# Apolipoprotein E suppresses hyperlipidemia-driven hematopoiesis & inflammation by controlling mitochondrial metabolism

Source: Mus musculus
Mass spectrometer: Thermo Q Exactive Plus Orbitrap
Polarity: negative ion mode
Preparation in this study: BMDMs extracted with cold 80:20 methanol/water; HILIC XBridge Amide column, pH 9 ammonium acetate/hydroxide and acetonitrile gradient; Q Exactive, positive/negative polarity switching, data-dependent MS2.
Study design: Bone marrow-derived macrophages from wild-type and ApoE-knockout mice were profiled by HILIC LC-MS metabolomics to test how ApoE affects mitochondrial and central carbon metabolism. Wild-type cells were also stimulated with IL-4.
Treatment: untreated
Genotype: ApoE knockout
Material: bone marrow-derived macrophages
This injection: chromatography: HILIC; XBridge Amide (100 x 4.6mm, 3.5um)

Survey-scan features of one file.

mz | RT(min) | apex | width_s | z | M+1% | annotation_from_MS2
141.012 | 11.38 | 3.0e6 | 15 | 1 | 4 |
133.014 | 11.38 | 1.7e6 | 13 | - | - | C4H5O5-
265.075 | 11.41 | 5.6e6 | 18 | 1 | 8 |
119.017 | 11.41 | 4.7e6 | 27 | - | - |
301.052 | 11.41 | 3.5e6 | 17 | 1 | 9 |
60.017 | 11.44 | 4.2e6 | 5 | 1 | 2 |
221.031 | 11.44 | 2.5e6 | 17 | - | - |
179.038 | 11.49 | 6.6e6 | 25 | - | - |
89.025 | 11.55 | 3.3e6 | 8 | - | - |
88.041 | 11.55 | 2.0e6 | 12 | - | - | C3H6NO2-
60.017 | 11.61 | 4.1e6 | 8 | - | - |
89.025 | 11.63 | 3.6e6 | 7 | - | - |
61.018 | 11.69 | 2.3e6 | 7 | - | - |
60.017 | 11.72 | 4.2e6 | 18 | 1 | 1 |
89.025 | 11.77 | 4.0e6 | 10 | - | - |
65.014 | 11.80 | 1.2e6 | 17 | - | - |
89.025 | 11.89 | 4.0e6 | 10 | - | - |
307.115 | 11.89 | 2.2e6 | 10 | 1 | 12 |
155.002 | 11.91 | 9.3e6 | 39 | - | - |
60.017 | 12.03 | 3.7e6 | 7 | - | - |
88.041 | 12.06 | 1.8e6 | 7 | - | - |
89.025 | 12.17 | 4.8e6 | 22 | - | - | C3H5O3-
173.004 | 12.17 | 2.1e6 | 31 | 1 | 3 |
88.041 | 12.17 | 1.8e6 | 17 | - | - |
134.866 | 12.23 | 1.1e7 | 16 | - | - |
132.868 | 12.23 | 9.7e6 | 17 | - | - |
116.973 | 12.23 | 4.2e6 | 16 | - | - |
136.863 | 12.23 | 3.4e6 | 12 | - | - |
119.035 | 12.29 | 1.0e7 | 98 | - | - |
128.035 | 12.29 | 1.4e6 | 92 | - | - | C5H6NO3-
89.025 | 12.34 | 4.5e6 | 9 | - | - |
156.912 | 12.34 | 2.6e6 | 19 | 1 | 2 |
89.025 | 12.38 | 4.6e6 | 12 | - | - |
89.025 | 12.40 | 4.5e6 | 5 | - | - |
60.017 | 12.43 | 3.8e6 | 10 | - | - |
96.960 | 12.46 | 2.2e6 | 5 | - | - |
250.982 | 12.46 | 1.2e6 | 29 | - | - |
613.143 | 12.49 | 1.4e6 | 12 | 1 | 23 |
210.931 | 12.49 | 1.2e6 | 12 | - | - |
208.935 | 12.52 | 3.3e6 | 7 | - | - |
133.014 | 12.55 | 1.3e7 | 14 | 1 | 4 | Malic acid, C4H6O5 [M-H]-
251.020 | 12.55 | 1.5e6 | 7 | - | - |
149.009 | 12.55 | 1.4e6 | 9 | - | - |
219.051 | 12.55 | 1.3e6 | 12 | - | - |
165.019 | 12.55 | 1.2e6 | 17 | - | - |
203.056 | 12.55 | 1.1e6 | 7 | - | - |
96.960 | 12.58 | 4.2e7 | 7 | 1 | 0 |
174.938 | 12.58 | 8.4e6 | 7 | - | - |
194.906 | 12.58 | 3.1e6 | 9 | - | - |
178.963 | 12.58 | 2.2e6 | 10 | 1 | 3 |
191.020 | 12.58 | 2.0e6 | 9 | - | - |
136.892 | 12.58 | 1.5e6 | 10 | - | - |
216.909 | 12.58 | 1.2e6 | 9 | - | - |
96.960 | 12.60 | 4.4e7 | 9 | 1 | 0 |
194.928 | 12.60 | 7.8e6 | 5 | - | - |
205.035 | 12.63 | 1.2e6 | 7 | 1 | 8 |
175.025 | 12.66 | 1.3e8 | 9 | 1 | 7 | Tricarballylic acid, C6H8O6 [M-H]-
157.014 | 12.66 | 1.2e7 | 9 | 1 | 6 |
155.002 | 12.66 | 1.0e7 | 52 | - | - |
60.017 | 12.66 | 4.5e6 | 29 | - | - |
61.018 | 12.66 | 2.4e6 | 100 | - | - |
78.959 | 12.66 | 1.4e6 | 5 | - | - |
131.035 | 12.66 | 1.3e6 | 10 | - | - |
189.041 | 12.69 | 4.0e7 | 9 | 1 | 8 |
210.029 | 12.69 | 1.2e7 | 10 | 1 | 3 |
89.025 | 12.69 | 4.6e6 | 9 | - | - |
96.969 | 12.69 | 2.6e6 | 7 | - | - |
232.010 | 12.69 | 2.2e6 | 10 | 1 | 4 |
96.970 | 12.75 | 2.4e6 | 26 | - | - |
154.028 | 12.86 | 1.1e6 | 14 | 1 | 3 |
88.041 | 12.89 | 1.6e6 | 14 | - | - |
119.017 | 12.89 | 1.5e6 | 31 | - | - |
112.052 | 12.89 | 1.1e6 | 36 | 1 | 5 |
89.025 | 12.92 | 4.7e6 | 21 | - | - |
60.017 | 12.92 | 3.7e6 | 9 | - | - |
142.020 | 12.92 | 2.7e6 | 10 | - | - |
117.019 | 13.15 | 1.1e6 | 45 | 1 | 4 | C4H5O4-
140.012 | 13.18 | 1.5e7 | 21 | - | - |
119.035 | 13.18 | 9.9e6 | 50 | - | - |
96.970 | 13.18 | 1.7e6 | 14 | - | - |
128.035 | 13.21 | 1.3e6 | 28 | - | - | C5H6NO3-
89.025 | 13.24 | 4.8e6 | 24 | - | - | C3H5O3-
88.041 | 13.32 | 1.8e6 | 38 | - | - |
128.035 | 13.32 | 1.2e6 | 17 | - | - |
132.868 | 13.41 | 2.2e6 | 9 | - | - |
134.865 | 13.41 | 1.9e6 | 7 | - | - |
155.002 | 13.44 | 1.1e7 | 52 | - | - |
156.991 | 13.44 | 6.6e6 | 142 | - | - |
119.017 | 13.44 | 1.6e6 | 19 | - | - |
89.025 | 13.53 | 4.5e6 | 21 | - | - |
96.970 | 13.53 | 1.8e6 | 17 | - | - |
191.020 | 13.64 | 1.7e6 | 28 | 1 | 6 | Citric acid, C6H8O7 [M-H]-
142.021 | 13.70 | 1.7e6 | 14 | - | - |
61.018 | 13.76 | 2.1e6 | 5 | - | - |
119.017 | 13.82 | 1.6e6 | 30 | - | - |
133.014 | 13.85 | 1.2e6 | 49 | - | - | Malic acid, C4H6O5 [M-H]-
96.970 | 13.90 | 2.1e6 | 30 | - | - |
242.080 | 13.90 | 1.6e6 | 19 | 1 | 8 | C7H17NO6P-
61.988 | 13.90 | 1.1e6 | 101 | - | - |
119.035 | 14.11 | 9.3e6 | 17 | - | - |
60.017 | 14.14 | 3.2e6 | 7 | - | - |
89.025 | 14.22 | 4.6e6 | 49 | - | - |
88.041 | 14.22 | 1.5e6 | 14 | - | - |
61.018 | 14.25 | 2.2e6 | 33 | - | - |
156.991 | 14.34 | 6.4e6 | 120 | - | - |
89.025 | 14.40 | 4.3e6 | 9 | - | - |
96.970 | 14.43 | 2.0e6 | 33 | - | - |
505.989 | 14.60 | 1.6e6 | 21 | 1 | 11 |
128.035 | 14.60 | 1.3e6 | 9 | - | - |
89.025 | 14.71 | 4.2e6 | 9 | - | - |
173.105 | 14.71 | 3.1e6 | 26 | 1 | 6 |
119.035 | 14.77 | 9.4e6 | 45 | - | - |
89.025 | 14.77 | 4.8e6 | 10 | - | - |
96.970 | 14.77 | 1.9e6 | 10 | - | - |
155.002 | 14.86 | 1.1e7 | 45 | - | - |
61.018 | 14.89 | 2.1e6 | 5 | - | - |
89.025 | 14.91 | 4.4e6 | 5 | - | - |
61.988 | 14.94 | 1.4e6 | 38 | - | - |
128.035 | 14.94 | 1.3e6 | 36 | - | - |
305.069 | 14.97 | 4.6e6 | 10 | 2 | 23 |
611.148 | 14.97 | 3.2e6 | 10 | 1 | 23 |
133.014 | 14.97 | 2.3e6 | 14 | 1 | 4 | Malic acid, C4H6O5 [M-H]-
191.020 | 14.97 | 2.2e6 | 10 | 1 | 6 | Citric acid, C6H8O7 [M-H]-
165.019 | 14.97 | 1.2e6 | 295 | - | - |
145.098 | 15.00 | 6.1e6 | 24 | 1 | 5 |
60.017 | 15.00 | 3.6e6 | 53 | - | - |
61.018 | 15.00 | 2.2e6 | 15 | - | - |
119.035 | 15.08 | 9.3e6 | 47 | - | - |
88.041 | 15.08 | 1.6e6 | 50 | - | - |
96.970 | 15.17 | 2.0e6 | 20 | - | - |
155.002 | 15.31 | 1.2e7 | 47 | - | - |
60.017 | 15.37 | 3.4e6 | 7 | 1 | 1 |
128.035 | 15.46 | 1.3e6 | 23 | - | - | C5H6NO3-
60.017 | 15.55 | 3.1e6 | 12 | - | - |
89.025 | 15.58 | 4.7e6 | 25 | - | - | C3H5O3-
119.017 | 15.61 | 1.7e6 | 92 | - | - |
89.025 | 15.64 | 4.6e6 | 7 | - | - |
119.035 | 15.72 | 9.2e6 | 72 | - | - |
96.970 | 15.72 | 2.0e6 | 16 | - | - |
88.041 | 15.81 | 1.5e6 | 16 | - | - |
128.035 | 15.84 | 1.2e6 | 16 | - | - |
60.017 | 15.96 | 3.3e6 | 12 | - | - |
96.970 | 15.96 | 2.0e6 | 14 | - | - |
128.035 | 16.08 | 1.2e6 | 14 | - | - | C5H6NO3-
88.041 | 16.13 | 1.5e6 | 18 | - | - |
89.025 | 16.19 | 4.7e6 | 12 | - | - | C3H5O3-
96.970 | 16.19 | 1.9e6 | 12 | 1 | 1 |
89.025 | 16.28 | 4.7e6 | 12 | - | - |
61.018 | 16.40 | 2.1e6 | 37 | - | - |
119.017 | 16.40 | 1.8e6 | 93 | - | - |
156.991 | 16.43 | 6.0e6 | 139 | - | - |
88.041 | 16.43 | 1.5e6 | 28 | - | - |
61.018 | 16.58 | 2.1e6 | 9 | - | - |
61.988 | 16.64 | 1.5e6 | 102 | - | - |
89.025 | 16.66 | 4.6e6 | 5 | - | - |
61.018 | 16.78 | 2.1e6 | 14 | - | - |
89.025 | 16.81 | 4.7e6 | 11 | - | - |
61.988 | 16.81 | 1.5e6 | 11 | - | - |
88.041 | 16.84 | 1.4e6 | 25 | - | - |
128.035 | 16.84 | 1.3e6 | 55 | - | - | C5H6NO3-
61.018 | 16.87 | 2.1e6 | 32 | - | - |
96.970 | 16.99 | 1.9e6 | 35 | - | - |
119.035 | 17.02 | 8.5e6 | 14 | - | - |
89.025 | 17.02 | 4.5e6 | 11 | - | - |
61.988 | 17.02 | 1.5e6 | 11 | - | - |
60.017 | 17.05 | 3.4e6 | 25 | 1 | 1 |
89.025 | 17.14 | 4.6e6 | 7 | - | - |
88.041 | 17.14 | 1.4e6 | 11 | - | - |
128.035 | 17.16 | 1.4e6 | 19 | - | - |
60.017 | 17.19 | 3.2e6 | 5 | - | - |
89.025 | 17.28 | 4.7e6 | 9 | - | - |
119.035 | 17.31 | 8.7e6 | 25 | - | - |
60.017 | 17.31 | 3.4e6 | 26 | - | - |
89.025 | 17.34 | 4.4e6 | 9 | - | - |
61.018 | 17.43 | 2.0e6 | 9 | - | - |
88.041 | 17.43 | 1.4e6 | 9 | - | - |
128.035 | 17.46 | 1.3e6 | 7 | - | - | C5H6NO3-
61.988 | 17.49 | 1.6e6 | 21 | - | - |
88.041 | 17.58 | 1.3e6 | 28 | - | - |
61.988 | 17.81 | 1.7e6 | 37 | - | - |
128.035 | 17.81 | 1.4e6 | 28 | - | - | C5H6NO3-
96.970 | 17.93 | 2.0e6 | 28 | - | - |
89.025 | 18.01 | 5.0e6 | 9 | - | - |
60.017 | 18.01 | 3.2e6 | 9 | - | - |
89.025 | 18.07 | 5.1e6 | 30 | - | - |
96.970 | 18.07 | 2.1e6 | 7 | - | - |
155.002 | 18.13 | 1.3e7 | 157 | - | - |
156.991 | 18.13 | 6.0e6 | 17 | - | - |
119.017 | 18.13 | 1.8e6 | 45 | - | - |
61.988 | 18.13 | 1.6e6 | 16 | - | - |
61.018 | 18.19 | 1.9e6 | 16 | - | - |
88.041 | 18.22 | 1.3e6 | 9 | - | - |
119.035 | 18.25 | 9.4e6 | 45 | - | - |
89.025 | 18.30 | 5.4e6 | 9 | - | - |
96.970 | 18.30 | 2.2e6 | 17 | - | - |
119.017 | 18.33 | 1.9e6 | 7 | - | - |
155.002 | 18.36 | 1.3e7 | 7 | - | - |
89.025 | 18.36 | 5.3e6 | 14 | - | - |
88.041 | 18.45 | 1.3e6 | 16 | - | - |
60.017 | 18.54 | 3.5e6 | 10 | - | - |
165.019 | 18.65 | 1.3e6 | 35 | - | - |
155.002 | 18.68 | 1.4e7 | 35 | - | - |
89.025 | 18.68 | 6.0e6 | 10 | - | - |
96.970 | 18.68 | 2.4e6 | 19 | - | - |
61.988 | 18.68 | 1.8e6 | 23 | - | - |
60.017 | 18.82 | 3.7e6 | 28 | - | - |
128.035 | 18.82 | 1.1e6 | 14 | - | - |
119.035 | 18.85 | 1.1e7 | 35 | - | - |
89.025 | 18.85 | 6.3e6 | 19 | - | - | C3H5O3-
94.981 | 18.88 | 1.1e6 | 14 | - | - |
